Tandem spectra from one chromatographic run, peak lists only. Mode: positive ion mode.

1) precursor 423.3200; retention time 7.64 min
423.318   100, 421.296   19, 421.373   18, 421.417   11, 240.272   10, 421.235   10, 132.105   9, 302.187   8, 333.245   6, 228.055   6, 362.314   6, 394.745   6, 403.342   6, 350.372   5, 387.344   5, 217.039   5, 88.044   5, 187.061   5, 359.189   5, 364.242   5, 406.329   5, 293.135   5

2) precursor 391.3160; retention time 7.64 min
391.319   100, 389.303   48, 374.270   9, 347.265   4, 389.343   4, 389.225   4, 183.032   3, 239.234   3, 349.280   3, 177.057   3, 124.024   3, 109.106   3, 348.880   3, 119.089   2, 196.134   2, 305.239   2, 251.122   2, 311.293   2, 370.248   2, 389.157   2, 193.130   2, 339.383   2

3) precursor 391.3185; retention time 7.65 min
391.320   100, 389.302   34, 389.387   5, 346.270   2, 333.227   2, 374.310   2, 375.265   1, 151.178   1, 150.055   1, 364.311   1, 117.058   1, 149.032   1, 162.052   1, 372.267   1, 375.344   1, 137.131   1

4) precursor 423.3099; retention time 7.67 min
423.310   100, 421.293   28, 333.281   9, 113.025   5, 421.233   5, 421.414   3, 421.394   2, 334.284   2, 127.090   1, 420.417   1, 335.305   1, 147.124   1, 205.202   1, 222.093   1, 333.232   1, 122.839   1, 124.087   1, 403.404   1, 214.165   1, 282.133   1, 340.053   1, 123.120   1

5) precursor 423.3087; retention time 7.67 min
423.309   100, 421.296   34, 113.024   10, 333.278   8, 421.234   2, 334.277   2, 229.193   2, 407.366   2, 421.415   2, 85.031   1, 95.091   1

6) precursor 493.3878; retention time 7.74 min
493.386   100, 184.077   71, 165.093   57, 491.385   18, 490.341   17, 104.110   15, 491.458   15, 166.100   12, 320.337   11, 322.341   10, 321.238   10, 338.354   9, 447.281   9, 155.019   8, 420.317   8, 86.102   8, 97.103   8, 185.076   8, 462.365   8, 478.328   7, 205.123   7, 490.426   7

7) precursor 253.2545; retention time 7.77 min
83.092   100, 95.093   66, 97.107   55, 85.106   49, 96.092   49, 109.107   44, 137.132   40, 194.196   31, 84.085   23

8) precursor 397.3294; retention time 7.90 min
397.331   100, 382.407   10, 85.033   4, 109.107   4, 379.311   3, 211.142   2, 93.080   2, 186.142   2, 184.078   2, 95.091   2, 378.006   2, 381.286   2, 365.116   2, 353.400   2, 115.041   2, 137.103   2, 165.173   2, 144.103   2, 189.010   2, 86.067   1, 173.196   1, 380.399   1

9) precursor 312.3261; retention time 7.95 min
312.324   100, 310.310   44, 83.089   14, 265.259   11, 142.129   7, 213.137   7, 79.060   6, 111.120   6, 256.272   6, 253.240   6, 88.082   5, 216.073   5, 247.243   5

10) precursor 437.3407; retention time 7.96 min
437.340   100, 133.103   6, 435.322   5, 340.318   5, 390.337   4, 266.285   3, 122.106   3, 389.353   3, 421.359   3, 418.299   3, 128.082   3, 434.328   3, 161.136   3, 329.243   3, 417.362   3, 113.022   3, 113.078   2, 189.131   2, 282.228   2, 326.316   2, 435.393   2, 141.058   2

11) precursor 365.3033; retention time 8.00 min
365.304   100, 363.371   1

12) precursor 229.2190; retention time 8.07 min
229.220   100, 89.065   25, 85.107   20, 103.079   11, 83.092   10, 95.090   10, 117.096   10, 115.082   8, 164.156   7, 173.162   7, 148.085   6, 104.084   5, 99.127   5, 159.146   5, 117.080   5, 125.133   5, 125.099   4, 185.973   4, 212.167   4, 211.205   3

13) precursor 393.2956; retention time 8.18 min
149.026   100, 393.299   99, 167.037   23, 113.137   12, 150.031   9, 391.402   6, 391.217   4, 287.287   4, 333.275   3, 187.150   3, 132.098   3, 229.023   3

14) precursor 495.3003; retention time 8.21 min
495.300   100, 322.348   12, 184.076   9, 340.360   5, 263.239   3, 323.346   2, 493.394   2, 341.362   2, 111.122   2, 167.998   2, 476.349   2, 492.345   1, 341.814   1, 479.328   1, 245.211   1, 313.284   1, 493.244   1, 137.134   1, 371.788   1, 104.111   1, 219.217   1, 97.104   1

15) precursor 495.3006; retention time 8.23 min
495.301   100, 322.349   10, 184.075   4, 323.354   2, 340.354   2, 493.386   2, 167.996   2, 476.348   1, 155.016   1, 492.336   1, 493.342   1, 451.316   1, 477.355   1, 104.111   1, 322.273   1, 155.071   1, 420.324   1, 320.334   1, 198.056   1

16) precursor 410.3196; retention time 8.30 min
410.314   100, 151.080   95, 396.422   52, 191.108   37, 152.088   34, 394.403   27, 366.389   22, 218.136   19, 190.095   19, 109.107   18, 149.132   16, 123.121   16, 189.097   16, 408.182   15, 247.154   15, 121.102   14, 245.156   14, 366.421   14, 95.091   13, 189.169   13, 273.166   13, 408.261   13

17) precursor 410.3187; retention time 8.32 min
410.318   100, 151.078   75, 191.109   32, 81.075   26, 396.422   22, 121.107   21, 163.150   20, 296.330   18, 93.076   18, 394.404   15, 165.096   13, 189.094   13, 206.134   12, 192.113   12, 123.121   11, 135.120   11, 190.104   10, 150.068   9, 408.373   9, 152.090   9, 408.346   9, 297.341   9

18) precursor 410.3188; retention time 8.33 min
151.078   100, 410.318   98, 191.109   32, 396.420   19, 95.090   15, 190.101   13, 189.094   12, 205.126   12, 296.338   12, 161.136   11, 81.074   11, 135.120   9, 133.108   8, 177.094   8, 107.092   8, 247.239   8, 152.084   7, 206.135   7, 247.216   7, 123.085   7, 366.409   7, 218.132   7

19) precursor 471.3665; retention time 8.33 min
471.363   100, 326.292   35, 452.445   21, 158.065   18, 327.287   13, 269.309   13, 468.342   9, 296.329   8, 425.297   6, 116.076   6, 268.274   6, 322.347   6, 109.100   5, 292.305   5, 265.992   5, 469.270   5, 105.925   5, 137.104   5, 126.094   5, 270.309   5, 426.346   5, 469.344   5

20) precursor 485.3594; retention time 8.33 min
485.366   100, 326.284   11, 438.334   9, 264.269   7, 341.311   7, 104.110   5, 482.386   5, 482.425   5, 483.359   5, 269.307   4, 483.306   4, 442.387   4, 183.144   4, 311.315   3, 482.347   3, 123.122   3, 453.340   3, 327.279   3, 93.076   3, 290.867   3, 444.389   3, 86.097   2

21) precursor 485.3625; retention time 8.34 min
485.361   100, 326.289   11, 268.298   9, 85.033   7, 483.343   6, 482.334   6, 327.295   6, 264.269   5, 292.300   4, 482.417   4, 342.329   3, 483.420   3, 309.259   3, 109.034   3, 477.184   3, 122.064   2, 341.326   2, 296.341   2, 438.349   2, 357.297   2, 382.315   2, 468.340   2

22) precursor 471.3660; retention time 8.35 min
471.362   100, 326.289   39, 452.446   15, 434.431   12, 368.357   11, 453.448   10, 158.066   8, 326.231   8, 310.265   7, 309.257   6, 268.303   6, 451.368   6, 137.130   5, 468.337   5, 155.023   5, 425.294   5, 327.324   5, 469.420   5, 435.445   5, 469.448   4, 200.109   4, 269.297   4

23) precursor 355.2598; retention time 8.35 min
355.264   100, 159.133   13, 268.297   12, 103.081   11, 147.128   11, 339.349   11, 145.104   10, 227.147   10, 294.334   10, 105.075   10, 245.154   10, 131.081   10, 163.158   9, 353.320   9, 86.994   9, 157.110   8, 338.403   8, 97.101   7, 101.056   7, 117.073   7, 129.058   7, 179.096   7

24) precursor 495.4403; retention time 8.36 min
322.349   100, 184.077   42, 495.440   27, 323.353   23, 340.361   19, 264.264   17, 104.111   16, 492.480   15, 493.409   14, 236.242   14, 155.015   12, 420.319   12, 462.371   11, 265.272   11, 493.487   10, 476.360   8, 477.355   7, 492.350   6, 321.320   6, 320.336   5, 336.371   5, 433.336   5

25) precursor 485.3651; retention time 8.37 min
485.365   100, 483.345   4, 326.286   4, 341.306   3, 321.281   2, 86.104   2, 313.272   2, 327.292   2, 140.110   2, 149.137   2, 341.250   2, 167.108   2, 422.346   2, 482.439   2, 223.175   2, 172.084   2, 264.265   2, 483.422   2, 300.289   2, 423.317   2, 394.350   1, 237.181   1

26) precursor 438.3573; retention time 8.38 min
436.337   100, 213.082   63, 321.279   60, 390.322   42, 209.162   38, 237.187   36, 153.096   33, 392.354   31, 395.323   31, 266.223   29, 95.089   28, 435.331   28, 245.231   27, 223.173   26, 226.093   26, 322.354   26, 406.396   26, 265.212   25, 293.316   25, 199.172   24, 151.154   23, 418.375   23

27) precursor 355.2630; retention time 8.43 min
355.262   100, 239.180   14, 193.124   13, 145.101   12, 211.147   10, 95.090   10, 187.151   10, 268.295   9, 129.072   9, 161.138   9, 259.175   9, 247.201   8, 227.179   8, 107.094   7, 296.324   7, 173.140   7, 233.159   7, 160.124   7, 290.249   7, 337.254   7, 104.059   7, 260.183   7

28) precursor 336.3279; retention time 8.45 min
336.329   100, 291.264   5, 154.079   4, 151.117   4, 93.076   3, 95.090   3, 137.141   3, 266.285   3, 109.108   3, 318.318   3, 318.079   3, 319.244   3, 163.076   3, 187.970   3, 195.174   3, 128.110   3, 219.137   3, 212.203   3, 238.857   3, 91.108   2, 310.213   2, 309.262   2

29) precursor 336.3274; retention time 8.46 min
336.328   100, 318.318   4, 308.344   3, 142.130   2, 257.905   2, 100.081   2, 177.100   2, 334.272   2, 95.091   2, 81.074   2, 218.045   2, 322.315   1, 111.120   1, 193.083   1, 288.264   1, 82.075   1, 138.123   1, 201.140   1, 203.026   1, 139.116   1, 171.982   1, 237.222   1

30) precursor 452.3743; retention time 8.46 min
452.373   100, 321.281   39, 223.171   26, 237.186   25, 265.212   16, 251.201   14, 209.159   13, 406.365   12, 88.045   11, 450.398   10, 199.054   9, 303.274   8, 332.295   8, 149.140   8, 404.349   7, 167.110   6, 433.233   6, 181.121   6, 364.358   6, 238.197   5, 121.105   5, 138.134   5

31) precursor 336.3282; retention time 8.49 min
336.326   100, 318.319   6, 126.098   2, 266.284   2, 95.089   2, 140.077   1, 293.224   1, 81.075   1, 124.121   1, 245.219   1, 151.153   1, 93.075   1, 163.032   1, 253.941   1, 264.266   1, 125.139   1, 127.100   1, 212.110   1, 124.089   1, 169.128   1, 173.137   1, 189.010   1

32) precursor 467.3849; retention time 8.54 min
467.386   100, 465.366   56, 465.427   27, 427.357   19, 453.432   15, 464.394   15, 203.034   14, 368.343   14, 105.071   13, 149.146   9, 140.160   8, 392.297   8, 464.349   8, 294.314   8, 328.301   8, 447.433   8, 125.142   7, 293.298   7, 452.446   7, 141.099   7, 179.147   7, 221.150   7

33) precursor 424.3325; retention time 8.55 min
424.333   100, 165.094   84, 81.075   24, 205.124   18, 95.090   13, 137.135   11, 231.138   10, 164.086   10, 203.109   10, 109.105   9, 166.098   9, 121.104   6, 135.120   5, 191.110   5, 273.184   5, 203.180   5, 123.121   4, 206.128   4, 147.120   4, 177.092   4, 232.146   4, 163.151   4

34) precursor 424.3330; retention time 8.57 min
424.334   100, 165.094   86, 81.075   18, 205.123   17, 164.086   11, 203.108   10, 137.137   9, 166.098   9, 109.106   6, 123.121   5, 149.135   5, 231.141   5, 203.181   5, 121.103   4, 95.091   4, 219.139   4, 204.117   4, 135.120   4, 137.102   3, 206.127   3, 273.186   3, 191.109   3

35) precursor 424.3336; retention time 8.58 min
424.334   100, 165.093   69, 81.076   15, 164.087   14, 205.124   11, 166.097   7, 95.091   6, 203.109   6, 137.136   6, 109.106   5, 121.106   5, 135.121   5, 149.136   4, 136.093   4, 231.143   3, 232.146   3, 217.124   3, 191.107   3, 137.100   3, 163.154   3, 191.185   3, 149.098   3

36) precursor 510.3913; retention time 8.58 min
510.391   100, 104.111   40, 184.076   32, 125.005   12, 508.380   7, 185.080   4, 86.099   3, 236.241   2, 181.029   2, 85.037   2, 465.401   2, 105.111   2, 297.222   2, 166.064   1, 335.268   1, 466.394   1, 264.264   1, 152.962   1, 98.986   1, 462.431   1, 125.074   1

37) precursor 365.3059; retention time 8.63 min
365.307   100, 127.043   64, 284.294   7, 101.028   6, 128.046   2, 363.319   2, 159.120   2

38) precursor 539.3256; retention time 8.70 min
539.324   100, 497.278   56, 264.269   37, 536.508   33, 499.279   18, 252.267   16, 184.074   15, 282.285   15, 518.488   15, 537.508   15, 519.494   14, 273.132   13, 536.404   12, 114.043   12, 125.004   11, 537.413   11, 227.124   10, 104.111   9, 441.213   9, 498.285   8, 506.505   8, 500.286   7

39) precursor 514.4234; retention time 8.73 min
514.424   100, 512.403   14, 104.111   13, 511.430   12, 512.443   10, 184.075   6, 264.271   6, 512.512   6, 218.094   5, 283.266   5, 121.071   5, 256.272   4, 363.174   4, 79.059   3, 125.005   3, 510.966   3, 85.034   3, 105.112   3, 154.070   3, 120.079   2, 179.071   2, 229.209   2

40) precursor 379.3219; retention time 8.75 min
379.319   100, 360.333   24, 377.388   23, 332.326   22, 293.244   21, 361.319   20, 140.073   16, 138.092   13, 333.337   12, 377.355   10, 237.191   10, 251.202   9, 199.965   9, 97.074   9, 166.987   9, 337.350   9, 213.058   8, 342.316   8, 119.090   8, 151.103   8, 305.307   8, 109.106   7

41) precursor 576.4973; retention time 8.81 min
576.493   100, 263.236   37, 299.262   24, 111.122   21, 281.248   18, 573.450   18, 279.230   17, 109.107   12, 149.134   11, 245.235   10, 81.075   9, 125.138   8, 163.151   8, 139.151   8, 167.139   8, 147.120   7, 161.133   7, 225.188   7, 264.277   7, 203.178   7, 83.089   6, 97.107   6

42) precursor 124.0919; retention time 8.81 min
124.091   100, 107.064   1

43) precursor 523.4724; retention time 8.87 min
236.239   100, 508.471   94, 264.271   86, 523.471   85, 490.466   45, 184.074   25, 282.276   15, 95.089   13, 252.266   13, 237.245   12, 265.270   12, 508.424   10, 521.458   9, 478.462   8, 509.464   8, 520.335   8, 239.230   7, 521.398   7, 491.470   7, 437.225   6, 224.244   6, 521.340   5

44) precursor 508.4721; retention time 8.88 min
104.112   100, 264.269   61, 505.484   46, 184.075   40, 262.255   37, 490.458   37, 506.452   36, 237.241   29, 508.473   29, 236.238   25, 121.109   22, 250.256   20, 491.467   20, 343.311   19, 506.388   19, 166.067   18, 211.148   18, 505.215   18, 127.090   17, 409.339   17, 505.394   17, 254.256   16

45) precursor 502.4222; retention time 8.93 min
502.422   100, 500.416   30, 499.399   25, 458.422   13, 301.178   13, 483.406   13, 486.372   11, 129.075   10, 437.223   10, 161.102   9, 499.321   9, 165.095   9, 430.375   8, 263.177   8, 279.198   8, 175.153   8, 264.256   7, 266.244   7, 244.118   7, 384.333   7, 153.070   7, 307.268   7

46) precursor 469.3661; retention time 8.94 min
469.367   100, 452.441   10, 467.374   3, 453.446   3, 466.422   3, 434.435   3, 213.076   3, 427.261   2, 467.223   2, 230.135   2, 250.261   2, 85.033   2, 318.788   2, 116.070   2, 423.292   2, 304.921   2, 452.336   2, 466.373   2, 98.064   1, 355.259   1, 386.947   1, 449.262   1

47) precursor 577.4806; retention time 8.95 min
577.479   100, 295.225   12, 575.471   10, 323.257   9, 574.459   4, 296.235   3, 319.226   3, 133.106   2, 575.397   1, 324.269   1, 293.212   1, 236.239   1, 264.269   1, 265.279   1, 277.218   1, 297.230   1, 558.482   1, 81.074   1, 281.303   1, 95.092   1, 166.122   1, 185.161   1

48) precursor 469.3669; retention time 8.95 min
469.366   100, 466.377   8, 452.446   5, 467.348   5, 466.334   4, 467.387   3, 452.087   3, 363.201   3, 420.422   3, 453.461   2, 427.259   2, 358.350   2, 423.340   2, 294.304   2, 381.375   2, 386.978   2, 99.107   2, 327.323   2, 365.050   2, 451.364   2, 466.530   2, 159.112   2

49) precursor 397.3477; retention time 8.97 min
397.347   100, 109.069   16, 382.400   10, 159.119   9, 97.067   9, 130.067   7, 395.345   5, 269.213   5, 109.105   5, 199.969   5, 259.301   5, 379.329   5, 107.090   5, 207.214   5, 215.179   4, 357.208   4, 135.086   4, 83.093   4, 98.072   4, 126.132   4, 158.032   4, 85.035   4

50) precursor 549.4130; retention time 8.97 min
549.413   100, 547.427   24, 239.126   21, 547.390   17, 262.254   15, 546.363   14, 298.346   13, 210.190   10, 547.467   9, 516.479   9, 354.326   8, 547.342   8, 124.090   7, 300.292   6, 297.335   6, 272.258   6, 139.993   6, 528.496   6, 547.515   6, 239.052   6, 534.497   6, 199.160   5

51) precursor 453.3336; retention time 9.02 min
453.334   100, 187.039   46, 237.226   13, 97.108   6, 265.258   5, 219.216   5, 85.107   5, 188.044   4, 255.238   4, 121.104   4, 201.191   4, 438.438   4, 451.404   3, 191.164   3, 238.226   3, 149.136   3, 186.151   3, 199.180   3, 219.191   3, 451.364   3, 205.051   2, 269.250   2

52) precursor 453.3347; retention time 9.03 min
453.334   100, 187.040   91, 188.043   14, 205.049   5, 237.229   5, 183.174   3

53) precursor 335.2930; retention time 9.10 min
335.289   100, 333.329   72, 333.171   18, 333.137   18, 279.212   12, 333.217   12, 294.197   11, 227.140   10, 333.244   10, 278.140   9, 93.073   9, 321.324   8, 127.091   7

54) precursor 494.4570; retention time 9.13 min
494.458   100, 230.213   41, 453.334   31, 477.428   30, 212.204   28, 265.254   17, 195.177   11, 231.218   11, 177.168   10, 187.040   9, 264.268   9, 459.419   9, 492.470   9, 81.075   8, 454.334   8, 121.105   8, 95.091   6, 478.435   6, 139.115   5, 97.106   5, 429.332   5, 83.092   5

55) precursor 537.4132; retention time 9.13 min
537.409   100, 250.255   98, 522.488   69, 264.271   36, 504.479   28, 282.280   25, 535.450   18, 238.251   14, 265.274   14, 492.476   12, 518.498   11, 268.261   10, 236.240   9, 125.140   8, 196.000   8, 281.296   8, 421.095   8, 523.495   7, 132.103   7, 535.487   7, 111.124   7, 262.268   7

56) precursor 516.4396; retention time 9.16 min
516.437   100, 513.410   25, 514.413   13, 514.367   10, 326.287   10, 495.499   8, 266.277   8, 498.397   8, 181.020   7, 459.260   6, 238.244   5, 449.425   5, 265.273   5, 379.166   5, 487.268   5, 466.414   4, 492.334   4, 141.113   4, 513.461   4, 264.258   4, 430.223   4, 256.272   4

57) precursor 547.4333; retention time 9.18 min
547.432   100, 347.257   22, 298.346   9, 348.262   7, 458.375   4, 545.397   4, 157.105   3, 187.152   3, 545.474   3, 197.143   3, 544.447   3, 388.125   3, 349.273   2, 170.108   2, 129.075   2, 143.082   2, 183.119   2, 167.172   2, 344.365   2, 128.083   2, 243.206   2, 528.464   2

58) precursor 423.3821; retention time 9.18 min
423.381   100, 421.228   78, 421.369   20, 321.143   17, 88.045   16, 141.095   11, 421.442   10, 85.033   10, 189.151   10, 133.110   9, 421.167   9, 97.106   9, 164.991   9, 179.153   9, 402.398   8, 129.131   8, 231.216   8, 132.082   8, 163.091   8, 195.128   8, 369.219   7, 196.115   7

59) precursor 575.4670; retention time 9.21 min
575.463   100, 573.447   19, 532.465   17, 319.226   13, 321.241   6, 320.228   6, 533.467   5, 572.477   4, 317.209   3, 573.361   3, 349.277   3, 97.098   2, 295.246   2, 299.254   2, 139.151   2, 111.123   2, 257.228   2, 487.524   2, 507.394   2, 555.472   2, 534.474   2, 230.016   2

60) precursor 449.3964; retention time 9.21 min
449.399   100, 187.045   6, 432.382   4, 447.249   4, 97.068   4, 447.383   4, 446.381   3, 447.431   3, 388.364   3, 447.281   3, 154.107   3, 409.360   3, 418.712   3, 447.205   3, 97.033   3, 285.135   3, 322.302   3, 375.253   2, 406.997   2, 198.082   2, 205.044   2, 358.304   2

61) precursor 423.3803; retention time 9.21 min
423.382   100, 421.238   65, 146.987   20, 93.064   12, 321.145   11, 180.994   8, 135.125   7, 138.850   6, 156.089   6, 83.094   6, 335.273   6, 382.343   6, 217.195   5, 367.275   5, 97.106   5, 229.197   5, 385.367   5, 417.452   5, 89.066   4, 193.083   4, 313.122   4, 336.296   4

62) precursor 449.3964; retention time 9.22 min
449.396   100, 187.039   18, 447.296   8, 88.047   6, 447.389   5, 85.034   4, 151.092   4, 286.240   4, 285.216   4, 141.990   4, 393.203   4, 213.217   3, 166.099   3, 216.066   3, 190.045   3, 446.789   3, 121.007   3, 444.365   3, 89.067   3, 90.980   3, 95.089   3, 437.360   3

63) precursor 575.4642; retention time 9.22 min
573.452   100, 575.463   45, 532.478   5, 573.528   4, 317.210   4, 263.157   4, 321.232   4, 295.228   3

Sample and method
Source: Homo sapiens
Acquired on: impact
Preparation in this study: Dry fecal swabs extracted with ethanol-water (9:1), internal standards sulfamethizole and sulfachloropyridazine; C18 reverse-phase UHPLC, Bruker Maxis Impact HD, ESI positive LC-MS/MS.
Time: day 2
Clinical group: healthy
Extract: ethanol-water (9:1)
Material: feces
Method: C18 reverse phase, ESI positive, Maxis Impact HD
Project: Malawi Legume Study
Keywords: Stool, metabolomics
